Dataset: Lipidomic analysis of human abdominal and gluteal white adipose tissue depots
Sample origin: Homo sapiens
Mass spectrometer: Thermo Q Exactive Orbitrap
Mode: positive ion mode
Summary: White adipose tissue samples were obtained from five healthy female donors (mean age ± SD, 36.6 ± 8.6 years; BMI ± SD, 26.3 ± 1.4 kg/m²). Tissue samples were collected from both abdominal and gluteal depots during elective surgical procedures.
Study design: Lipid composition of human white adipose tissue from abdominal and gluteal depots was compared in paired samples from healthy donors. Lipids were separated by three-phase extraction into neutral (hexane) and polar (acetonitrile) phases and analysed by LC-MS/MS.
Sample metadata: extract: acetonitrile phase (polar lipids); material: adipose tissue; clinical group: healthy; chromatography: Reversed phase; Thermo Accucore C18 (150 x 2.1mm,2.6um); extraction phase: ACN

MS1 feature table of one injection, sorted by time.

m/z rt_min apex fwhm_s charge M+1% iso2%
445.3680 9.66 2.4e5 11 - - -
816.5610 9.66 9.5e4 19 - - -
504.8590 9.66 6.7e4 13 - - -
862.6260 9.70 2.6e5 13 - - -
1126.7144 9.70 1.1e5 16 - - -
314.1474 9.70 1.0e5 283 - - -
854.4902 9.75 4.1e5 13 1 54 -
812.5961 9.75 2.8e5 16 - - -
922.4789 9.75 1.8e5 30 - - -
277.1287 9.75 1.2e5 281 - - -
371.3271 9.75 1.1e5 94 - - -
257.0999 9.75 7.8e4 131 - - -
513.4199 9.75 7.5e4 174 - - -
754.0583 9.80 5.7e5 24 - - -
846.5421 9.80 5.6e5 13 1 58 -
817.5586 9.80 5.1e5 11 2 91 -
861.5319 9.80 4.8e5 16 - - -
603.5348 9.80 3.5e5 13 - - -
940.5259 9.80 2.8e5 13 - - -
702.5403 9.80 2.7e5 16 - - -
1120.7554 9.80 2.4e5 19 - - -
739.5970 9.80 2.2e5 13 - - -
888.5180 9.80 1.9e5 13 - - -
789.6256 9.80 1.8e5 13 - - -
915.5431 9.80 1.7e5 13 - - -
828.6155 9.80 1.7e5 11 - - -
776.6041 9.80 1.7e5 11 - - -
273.2623 9.80 1.4e5 1506 - - -
265.1804 9.80 8.3e4 238 - - -
737.6404 9.84 5.5e5 16 - - -
856.5822 9.84 4.3e5 19 1 45 -
755.0369 9.84 4.2e5 13 - - -
510.4888 9.84 3.4e5 13 - - -
812.4929 9.84 2.5e5 11 1 79 -
929.5197 9.84 2.2e5 16 - - -
997.5068 9.84 1.4e5 13 - - -
906.6062 9.88 4.6e5 22 - - -
845.5063 9.88 2.2e5 11 - - -
389.2546 9.88 1.3e5 102 - - -
806.0609 9.93 5.4e5 27 - - -
769.5939 9.93 4.8e5 19 - - -
779.5769 9.93 1.5e5 19 - - -
755.0685 9.93 1.1e5 19 - - -
767.0657 9.97 3.3e5 19 - - -
518.4931 9.97 3.2e5 11 - - -
942.5437 9.97 2.5e5 21 - - -
796.0717 9.97 2.0e5 11 - - -
890.5169 9.97 1.9e5 24 - - -
344.2286 9.97 1.4e5 577 - - -
469.3936 9.97 1.3e5 30 - - -
255.1593 9.97 1.2e5 78 - - -
807.0658 10.02 5.4e5 16 - - -
984.5136 10.02 3.4e5 22 1 53 -
1172.3395 10.02 2.5e5 16 - - -
813.5609 10.02 2.4e5 11 - - -
281.2480 10.02 1.6e5 1431 - - -
757.9056 10.02 1.5e5 13 - - -
659.4827 10.02 1.4e5 131 - - -
724.5265 10.06 5.1e5 24 - - -
864.5177 10.06 5.0e5 19 - - -
1159.8366 10.06 4.8e5 11 - - -
710.5140 10.06 4.1e5 11 - - -
755.5772 10.06 3.4e5 19 - - -
878.5212 10.06 2.6e5 19 - - -
815.0456 10.06 2.2e5 13 - - -
881.5027 10.06 2.0e5 16 - - -
1052.5001 10.06 1.8e5 16 - - -
757.0538 10.06 1.8e5 24 - - -
906.4998 10.06 1.7e5 24 1 84 -
742.0633 10.06 1.6e5 21 - - -
860.5372 10.06 1.5e5 13 - - -
461.3284 10.06 1.3e5 299 - - -
758.6832 10.11 5.1e5 11 1 41 -
784.4872 10.11 4.8e5 19 - - -
858.5220 10.11 3.5e5 13 - - -
522.5983 10.11 3.1e5 22 - - -
900.5039 10.11 2.8e5 19 1 54 -
523.6008 10.11 1.9e5 19 - - -
445.3684 10.11 1.1e5 11 - - -
279.1803 10.11 9.5e4 30 - - -
776.5427 10.15 4.9e5 14 1 58 -
998.2873 10.15 3.1e5 11 - - -
700.5751 10.20 3.0e5 11 - - -
439.3151 10.20 1.3e5 22 - - -
497.4569 10.20 1.2e5 32 - - -
388.3425 10.20 9.4e4 35 - - -
736.5307 10.24 2.3e5 22 - - -
436.8709 10.24 9.0e4 27 - - -
424.8974 10.24 8.8e4 16 - - -
764.5204 10.29 5.1e5 16 1 40 -
730.5749 10.29 4.3e5 16 1 56 -
906.6079 10.29 2.8e5 14 - - -
519.4394 10.29 2.4e5 35 - - -
786.5034 10.29 1.7e5 22 - - -
537.3572 10.29 1.4e5 175 - - -
388.2550 10.29 1.2e5 412 - - -
415.2730 10.29 1.2e5 54 - - -
302.1446 10.29 9.2e4 24 - - -
686.5141 10.33 1.8e5 8 - - -
900.5694 10.33 1.3e5 16 - - -
